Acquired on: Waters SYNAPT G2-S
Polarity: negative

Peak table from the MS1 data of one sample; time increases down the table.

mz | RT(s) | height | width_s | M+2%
701.400 | 535 | 2.7e2 | 8 | -
470.165 | 535 | 2.3e2 | 7 | -
217.858 | 535 | 2.2e2 | 15 | -
210.124 | 535 | 2.1e2 | 6 | -
341.183 | 537 | 8.0e2 | 10 | -
383.246 | 537 | 5.9e2 | 18 | -
342.982 | 537 | 4.1e2 | 11 | -
427.122 | 537 | 3.7e2 | 8 | -
484.309 | 537 | 3.6e2 | 8 | -
511.256 | 537 | 2.9e2 | 9 | -
243.200 | 537 | 2.8e2 | 16 | -
454.148 | 537 | 2.3e2 | 4 | -
187.943 | 538 | 8.2e2 | 16 | -
323.226 | 538 | 8.2e2 | 12 | -
516.118 | 538 | 7.1e2 | 32 | -
272.234 | 538 | 6.4e2 | 26 | -
333.930 | 538 | 6.4e2 | 9 | -
331.931 | 538 | 4.7e2 | 11 | -
103.015 | 538 | 4.5e2 | 16 | -
393.232 | 538 | 4.2e2 | 15 | -
473.289 | 538 | 4.0e2 | 24 | -
221.087 | 538 | 2.6e2 | 9 | -
382.239 | 539 | 7.0e2 | 24 | -
723.419 | 539 | 6.6e2 | 7 | -
680.325 | 539 | 5.2e2 | 6 | -
677.422 | 539 | 4.2e2 | 6 | -
659.348 | 539 | 3.9e2 | 23 | -
383.148 | 539 | 3.7e2 | 16 | -
174.864 | 539 | 3.0e2 | 17 | -
532.995 | 540 | 4.0e2 | 9 | -
513.312 | 540 | 3.9e2 | 6 | -
435.179 | 540 | 3.6e2 | 14 | -
660.269 | 540 | 2.8e2 | 7 | -
637.367 | 540 | 2.3e2 | 5 | -
237.119 | 541 | 3.4e2 | 13 | -
218.985 | 541 | 3.1e2 | 11 | -
279.174 | 541 | 3.0e2 | 7 | -
279.236 | 542 | 7.9e2 | 8 | -
469.163 | 542 | 7.1e2 | 31 | -
421.277 | 542 | 6.0e2 | 53 | -
501.217 | 542 | 5.2e2 | 8 | -
494.167 | 542 | 4.7e2 | 6 | -
342.213 | 542 | 4.5e2 | 16 | -
489.130 | 542 | 4.4e2 | 11 | -
493.344 | 542 | 3.9e2 | 12 | -
340.863 | 542 | 3.5e2 | 9 | -
333.136 | 542 | 3.4e2 | 4 | -
349.244 | 542 | 2.8e2 | 19 | -
581.157 | 542 | 2.5e2 | 6 | -
434.229 | 543 | 9.1e2 | 10 | -
195.140 | 543 | 8.4e2 | 9 | -
381.251 | 543 | 8.0e2 | 45 | -
500.283 | 543 | 7.8e2 | 7 | -
235.135 | 543 | 7.5e2 | 8 | -
335.213 | 543 | 6.8e2 | 23 | -
844.531 | 543 | 6.8e2 | 7 | -
452.153 | 543 | 6.7e2 | 10 | -
411.200 | 543 | 5.1e2 | 8 | -
410.175 | 543 | 4.9e2 | 9 | -
235.102 | 543 | 4.6e2 | 12 | -
270.217 | 543 | 4.3e2 | 14 | -
354.223 | 543 | 4.1e2 | 59 | -
207.104 | 543 | 4.1e2 | 11 | -
656.328 | 543 | 3.7e2 | 8 | -
463.145 | 543 | 3.5e2 | 7 | -
411.247 | 544 | 9.2e2 | 27 | -
378.154 | 544 | 8.9e2 | 11 | -
657.424 | 544 | 8.5e2 | 13 | -
632.326 | 544 | 8.1e2 | 8 | -
435.152 | 544 | 7.3e2 | 11 | -
884.576 | 544 | 5.4e2 | 6 | -
447.180 | 544 | 5.3e2 | 15 | -
407.246 | 544 | 5.0e2 | 10 | -
1058.860 | 544 | 3.5e2 | 7 | -
380.160 | 544 | 2.9e2 | 7 | -
749.608 | 545 | 5.6e2 | 9 | -
636.273 | 545 | 5.3e2 | 6 | -
385.203 | 545 | 4.2e2 | 10 | -
353.189 | 545 | 4.1e2 | 14 | -
484.312 | 545 | 3.5e2 | 6 | -
956.430 | 545 | 2.3e2 | 7 | -
511.168 | 546 | 7.7e2 | 9 | -
515.168 | 546 | 5.8e2 | 12 | -
495.198 | 546 | 5.7e2 | 8 | -
505.158 | 546 | 5.3e2 | 8 | -
713.415 | 546 | 4.9e2 | 9 | -
299.226 | 546 | 4.8e2 | 16 | -
763.404 | 546 | 4.7e2 | 4 | -
385.199 | 546 | 4.7e2 | 9 | -
355.326 | 546 | 4.5e2 | 22 | -
591.471 | 546 | 3.5e2 | 8 | -
867.648 | 546 | 3.1e2 | 13 | -
399.154 | 547 | 9.2e2 | 10 | -
661.479 | 547 | 8.8e2 | 9 | -
341.181 | 547 | 6.5e2 | 13 | -
199.853 | 547 | 5.5e2 | 35 | -
699.433 | 547 | 4.0e2 | 6 | -
675.422 | 547 | 3.8e2 | 6 | -
777.514 | 549 | 9.2e2 | 56 | -
644.418 | 549 | 8.1e2 | 9 | -
398.158 | 549 | 7.0e2 | 13 | -
445.157 | 549 | 5.4e2 | 13 | -
426.193 | 549 | 4.5e2 | 13 | -
283.230 | 549 | 3.6e2 | 10 | -
491.143 | 549 | 3.5e2 | 12 | -
362.879 | 549 | 3.0e2 | 13 | -
327.258 | 549 | 2.8e2 | 8 | -
466.998 | 549 | 2.6e2 | 10 | -
437.155 | 549 | 2.4e2 | 9 | -
657.432 | 550 | 8.6e2 | 13 | -
644.381 | 550 | 6.5e2 | 8 | -
327.165 | 550 | 5.9e2 | 22 | -
419.167 | 550 | 4.6e2 | 15 | -
491.344 | 550 | 4.5e2 | 20 | -
288.942 | 550 | 4.2e2 | 8 | -
490.141 | 550 | 4.2e2 | 12 | -
146.924 | 550 | 4.1e2 | 9 | -
347.245 | 550 | 3.9e2 | 8 | -
187.099 | 550 | 3.6e2 | 21 | -
423.121 | 550 | 3.3e2 | 18 | -
103.015 | 550 | 3.2e2 | 12 | -
451.200 | 550 | 3.1e2 | 12 | -
511.151 | 550 | 2.5e2 | 7 | -
512.123 | 550 | 2.4e2 | 24 | -
299.164 | 551 | 9.3e2 | 7 | -
431.208 | 551 | 9.2e2 | 14 | -
629.426 | 551 | 6.1e2 | 6 | -
1058.851 | 551 | 6.1e2 | 6 | -
465.146 | 551 | 5.0e2 | 14 | -
338.191 | 551 | 5.0e2 | 59 | -
192.932 | 551 | 4.3e2 | 9 | -
677.434 | 551 | 4.2e2 | 12 | -
336.231 | 551 | 4.1e2 | 24 | -
513.318 | 551 | 4.0e2 | 21 | -
644.411 | 551 | 3.6e2 | 9 | -
343.206 | 551 | 3.3e2 | 18 | -
451.124 | 551 | 2.6e2 | 9 | -
691.431 | 551 | 2.5e2 | 10 | -
394.158 | 552 | 8.5e2 | 11 | -
461.164 | 552 | 8.2e2 | 15 | -
464.284 | 552 | 8.1e2 | 8 | -
329.236 | 552 | 6.5e2 | 23 | -
424.166 | 552 | 6.4e2 | 14 | -
351.151 | 552 | 6.2e2 | 13 | -
439.166 | 552 | 4.1e2 | 12 | -
659.384 | 552 | 4.0e2 | 14 | -
467.308 | 552 | 3.0e2 | 15 | -
353.167 | 552 | 2.9e2 | 11 | -
443.165 | 553 | 6.2e2 | 7 | -
484.140 | 553 | 5.8e2 | 12 | -
116.921 | 553 | 4.1e2 | 8 | -
459.107 | 553 | 3.6e2 | 8 | -
174.865 | 554 | 3.9e2 | 24 | -
811.624 | 554 | 2.6e2 | 11 | -
441.151 | 555 | 8.9e2 | 8 | -
267.199 | 555 | 8.2e2 | 31 | -
427.110 | 555 | 7.4e2 | 5 | -
353.236 | 555 | 6.8e2 | 12 | -
184.017 | 555 | 5.3e2 | 34 | -
409.194 | 555 | 4.7e2 | 6 | -
355.162 | 555 | 4.5e2 | 21 | -
314.171 | 555 | 3.8e2 | 19 | -
659.431 | 555 | 3.0e2 | 12 | -
494.368 | 555 | 2.7e2 | 5 | -
377.177 | 556 | 5.1e2 | 6 | -
452.152 | 556 | 4.6e2 | 16 | -
394.144 | 556 | 4.0e2 | 10 | -
667.411 | 556 | 3.9e2 | 13 | -
481.082 | 556 | 3.9e2 | 10 | -
524.343 | 556 | 3.6e2 | 7 | -
393.141 | 557 | 8.2e2 | 15 | -
484.145 | 557 | 6.8e2 | 8 | -
328.198 | 557 | 6.5e2 | 9 | -
429.190 | 557 | 4.6e2 | 14 | -
434.140 | 557 | 4.3e2 | 9 | -
479.141 | 557 | 3.8e2 | 4 | -
692.549 | 557 | 3.6e2 | 8 | -
530.137 | 557 | 3.6e2 | 19 | -
411.150 | 557 | 3.1e2 | 12 | -
641.393 | 557 | 2.9e2 | 6 | -
433.137 | 558 | 7.4e2 | 11 | -
489.134 | 558 | 6.4e2 | 41 | -
524.142 | 558 | 4.3e2 | 7 | -
381.208 | 558 | 4.3e2 | 6 | -
439.148 | 558 | 3.6e2 | 9 | -
609.564 | 558 | 3.4e2 | 14 | -
831.377 | 558 | 3.1e2 | 10 | -
217.858 | 558 | 2.9e2 | 7 | -
397.168 | 559 | 7.7e2 | 7 | -
441.144 | 559 | 7.4e2 | 11 | -
466.312 | 559 | 7.4e2 | 19 | -
325.238 | 559 | 5.7e2 | 13 | -
530.333 | 559 | 5.6e2 | 9 | -
379.275 | 559 | 4.5e2 | 7 | -
1151.806 | 559 | 4.2e2 | 17 | -
637.371 | 559 | 3.8e2 | 14 | -
314.245 | 559 | 3.2e2 | 11 | -
427.115 | 560 | 8.6e2 | 32 | -
223.031 | 560 | 7.7e2 | 15 | -
422.234 | 560 | 7.6e2 | 14 | -
355.252 | 560 | 6.6e2 | 19 | -
285.246 | 560 | 6.2e2 | 11 | -
785.367 | 560 | 5.1e2 | 13 | -
437.202 | 560 | 4.9e2 | 8 | -
688.272 | 560 | 4.5e2 | 4 | -
443.144 | 560 | 4.5e2 | 12 | -
675.370 | 560 | 4.1e2 | 7 | -
459.104 | 560 | 3.8e2 | 7 | -
834.547 | 561 | 8.6e2 | 4 | -
788.568 | 561 | 5.6e2 | 8 | -
419.160 | 561 | 4.5e2 | 14 | -
703.359 | 561 | 4.5e2 | 27 | -
624.303 | 561 | 4.2e2 | 6 | -
410.157 | 561 | 3.7e2 | 5 | -
665.408 | 562 | 9.3e2 | 5 | -
651.386 | 562 | 8.4e2 | 35 | -
731.448 | 562 | 7.1e2 | 12 | -
235.136 | 562 | 6.0e2 | 14 | -
134.895 | 562 | 5.6e2 | 50 | -
1195.839 | 562 | 5.2e2 | 13 | -
484.140 | 562 | 5.2e2 | 5 | -
345.246 | 562 | 4.9e2 | 17 | -
792.585 | 562 | 4.8e2 | 4 | -
297.121 | 562 | 4.1e2 | 9 | -
1011.635 | 562 | 3.8e2 | 11 | -
373.207 | 562 | 2.7e2 | 8 | -
309.192 | 563 | 5.4e2 | 22 | -
513.313 | 563 | 4.2e2 | 14 | -
324.197 | 563 | 4.1e2 | 14 | -
467.415 | 563 | 3.9e2 | 11 | -
1107.783 | 563 | 3.3e2 | 5 | -
239.078 | 563 | 3.3e2 | 8 | -
239.060 | 564 | 6.9e2 | 8 | -
377.202 | 564 | 5.9e2 | 23 | -
764.593 | 564 | 5.2e2 | 37 | -
295.188 | 564 | 5.0e2 | 25 | -
541.109 | 564 | 4.7e2 | 47 | -
231.935 | 564 | 4.7e2 | 19 | -
834.645 | 565 | 8.6e2 | 13 | -
301.221 | 565 | 8.5e2 | 15 | -
479.303 | 565 | 4.3e2 | 9 | -
756.601 | 565 | 3.9e2 | 36 | -
442.170 | 565 | 3.7e2 | 17 | -
753.578 | 565 | 2.8e2 | 9 | -
381.209 | 566 | 5.3e2 | 11 | -
371.248 | 566 | 4.7e2 | 9 | -
309.198 | 566 | 4.1e2 | 7 | -
689.341 | 566 | 3.8e2 | 20 | -
466.321 | 566 | 3.7e2 | 9 | -
481.083 | 566 | 3.4e2 | 19 | -
421.171 | 566 | 3.4e2 | 8 | -
338.189 | 566 | 3.0e2 | 10 | -
493.103 | 566 | 2.4e2 | 11 | -
399.174 | 567 | 7.1e2 | 10 | -
397.173 | 567 | 6.9e2 | 12 | -
731.185 | 567 | 6.6e2 | 20 | -
701.400 | 567 | 5.9e2 | 29 | -
277.147 | 567 | 5.2e2 | 12 | -
302.225 | 567 | 3.9e2 | 6 | -
383.147 | 567 | 3.9e2 | 8 | -
379.224 | 567 | 3.6e2 | 7 | -
427.206 | 567 | 2.9e2 | 11 | -
342.213 | 569 | 6.9e2 | 6 | -
453.295 | 569 | 4.0e2 | 13 | -
445.182 | 569 | 4.0e2 | 12 | -
543.108 | 569 | 3.5e2 | 8 | -
380.166 | 569 | 3.0e2 | 8 | -
524.346 | 569 | 2.6e2 | 8 | -
495.103 | 569 | 2.3e2 | 10 | -
395.175 | 570 | 8.1e2 | 6 | -
835.635 | 570 | 8.0e2 | 16 | -
634.345 | 570 | 7.8e2 | 8 | -
485.137 | 570 | 7.0e2 | 10 | -
389.235 | 570 | 4.9e2 | 12 | -
688.386 | 570 | 4.1e2 | 38 | -
362.880 | 570 | 3.3e2 | 20 | -
310.181 | 570 | 3.0e2 | 8 | -
436.289 | 570 | 2.7e2 | 5 | -
860.558 | 571 | 5.4e2 | 6 | -
305.179 | 571 | 5.2e2 | 16 | -
880.551 | 571 | 4.4e2 | 53 | -
355.328 | 571 | 3.8e2 | 11 | -
431.322 | 571 | 3.4e2 | 7 | -
687.455 | 571 | 3.4e2 | 9 | -
255.235 | 572 | 5.3e2 | 8 | -
645.430 | 572 | 4.0e2 | 9 | -
325.240 | 572 | 3.4e2 | 6 | -
1170.788 | 572 | 3.2e2 | 21 | -
365.203 | 572 | 2.9e2 | 11 | -
381.250 | 573 | 9.0e2 | 13 | -
481.432 | 573 | 8.3e2 | 26 | -
334.253 | 573 | 6.4e2 | 20 | -
475.182 | 573 | 5.4e2 | 24 | -
166.043 | 573 | 4.5e2 | 8 | -
425.366 | 573 | 4.4e2 | 5 | -
855.667 | 573 | 4.4e2 | 17 | -
355.324 | 573 | 4.2e2 | 18 | -
806.548 | 573 | 4.0e2 | 6 | -
311.262 | 573 | 3.7e2 | 10 | -
715.523 | 573 | 3.6e2 | 4 | -
381.379 | 573 | 3.5e2 | 4 | -
395.396 | 573 | 3.4e2 | 7 | -
623.457 | 573 | 2.3e2 | 6 | -
791.626 | 574 | 7.2e2 | 7 | -
309.190 | 574 | 6.9e2 | 8 | -
461.168 | 574 | 5.9e2 | 12 | -
778.512 | 574 | 5.5e2 | 10 | -
437.297 | 574 | 4.1e2 | 6 | -
430.397 | 574 | 4.0e2 | 7 | -
780.603 | 574 | 3.4e2 | 18 | -
479.360 | 574 | 3.1e2 | 8 | -
423.187 | 574 | 2.9e2 | 8 | -
726.572 | 574 | 2.3e2 | 8 | -
474.124 | 575 | 7.0e2 | 22 | -
355.204 | 575 | 5.6e2 | 12 | -
1088.811 | 575 | 4.8e2 | 29 | -
666.404 | 575 | 4.3e2 | 14 | -
353.274 | 575 | 3.8e2 | 7 | -
689.385 | 575 | 3.2e2 | 14 | -
491.343 | 575 | 2.9e2 | 9 | -
817.628 | 576 | 7.9e2 | 24 | -
748.556 | 576 | 7.8e2 | 5 | -
624.357 | 576 | 5.2e2 | 5 | -
291.165 | 576 | 3.4e2 | 14 | -
323.206 | 576 | 3.3e2 | 6 | -
691.546 | 577 | 9.3e2 | 35 | -
866.646 | 577 | 6.5e2 | 19 | -
691.433 | 577 | 4.5e2 | 13 | -
307.228 | 577 | 4.5e2 | 22 | -
679.418 | 577 | 4.1e2 | 10 | -
146.925 | 577 | 4.0e2 | 8 | -
655.449 | 577 | 3.4e2 | 6 | -
299.161 | 577 | 3.4e2 | 8 | -
862.547 | 577 | 3.2e2 | 8 | -
637.368 | 577 | 3.2e2 | 19 | -
881.557 | 577 | 3.1e2 | 14 | -
477.327 | 577 | 3.1e2 | 11 | -
557.348 | 577 | 2.9e2 | 7 | -
613.401 | 577 | 2.9e2 | 15 | -
395.159 | 578 | 8.8e2 | 11 | -
835.644 | 578 | 5.4e2 | 9 | -
327.257 | 578 | 5.4e2 | 16 | -
699.400 | 578 | 3.6e2 | 11 | -
1194.794 | 578 | 3.5e2 | 19 | -
339.256 | 578 | 3.5e2 | 13 | -
379.195 | 578 | 3.3e2 | 9 | -
1169.795 | 579 | 5.2e2 | 20 | -
299.100 | 579 | 4.7e2 | 8 | -
283.195 | 579 | 3.9e2 | 7 | -
752.563 | 579 | 3.6e2 | 9 | -
665.397 | 580 | 8.7e2 | 10 | -
367.232 | 580 | 7.1e2 | 6 | -
367.251 | 580 | 6.0e2 | 13 | -
667.427 | 580 | 5.4e2 | 16 | -
663.451 | 580 | 4.3e2 | 6 | -
641.434 | 580 | 4.1e2 | 20 | -
1063.757 | 580 | 3.8e2 | 13 | -
91.022 | 580 | 3.6e2 | 8 | -
592.368 | 580 | 3.5e2 | 6 | -
751.580 | 581 | 5.2e2 | 6 | -
315.079 | 581 | 5.0e2 | 11 | -
728.563 | 581 | 4.3e2 | 14 | -
338.192 | 581 | 4.2e2 | 10 | -
329.237 | 581 | 4.0e2 | 18 | -
437.140 | 581 | 2.5e2 | 8 | -
451.312 | 582 | 9.1e2 | 9 | -
379.163 | 582 | 8.3e2 | 8 | -
307.163 | 582 | 8.0e2 | 15 | -
292.209 | 582 | 5.9e2 | 15 | -
765.594 | 582 | 5.7e2 | 7 | -
707.418 | 582 | 5.0e2 | 7 | -
639.457 | 582 | 4.5e2 | 12 | -
199.852 | 582 | 3.3e2 | 22 | -
563.511 | 582 | 3.1e2 | 4 | -
714.517 | 583 | 8.1e2 | 43 | -
707.428 | 583 | 6.2e2 | 13 | -
453.293 | 583 | 4.9e2 | 8 | -
543.319 | 583 | 4.6e2 | 8 | -
555.123 | 583 | 3.7e2 | 8 | -
653.392 | 583 | 3.0e2 | 7 | -
424.171 | 583 | 2.9e2 | 15 | -
355.163 | 583 | 2.7e2 | 10 | -
421.169 | 583 | 2.3e2 | 11 | -
427.110 | 584 | 4.8e2 | 12 | -
656.166 | 584 | 2.6e2 | 4 | -
313.180 | 585 | 8.1e2 | 20 | -
391.261 | 585 | 5.9e2 | 15 | -
441.129 | 585 | 4.6e2 | 9 | -
583.396 | 585 | 3.8e2 | 14 | -
146.923 | 585 | 2.8e2 | 7 | -
401.210 | 585 | 2.8e2 | 8 | -
651.437 | 586 | 8.7e2 | 15 | -
221.086 | 586 | 3.8e2 | 12 | -
383.220 | 586 | 3.2e2 | 11 | -
398.236 | 586 | 3.0e2 | 9 | -
488.136 | 586 | 3.0e2 | 8 | -
371.249 | 586 | 2.6e2 | 14 | -
483.315 | 587 | 5.4e2 | 9 | -
395.394 | 587 | 4.8e2 | 10 | -
295.190 | 587 | 4.2e2 | 19 | -
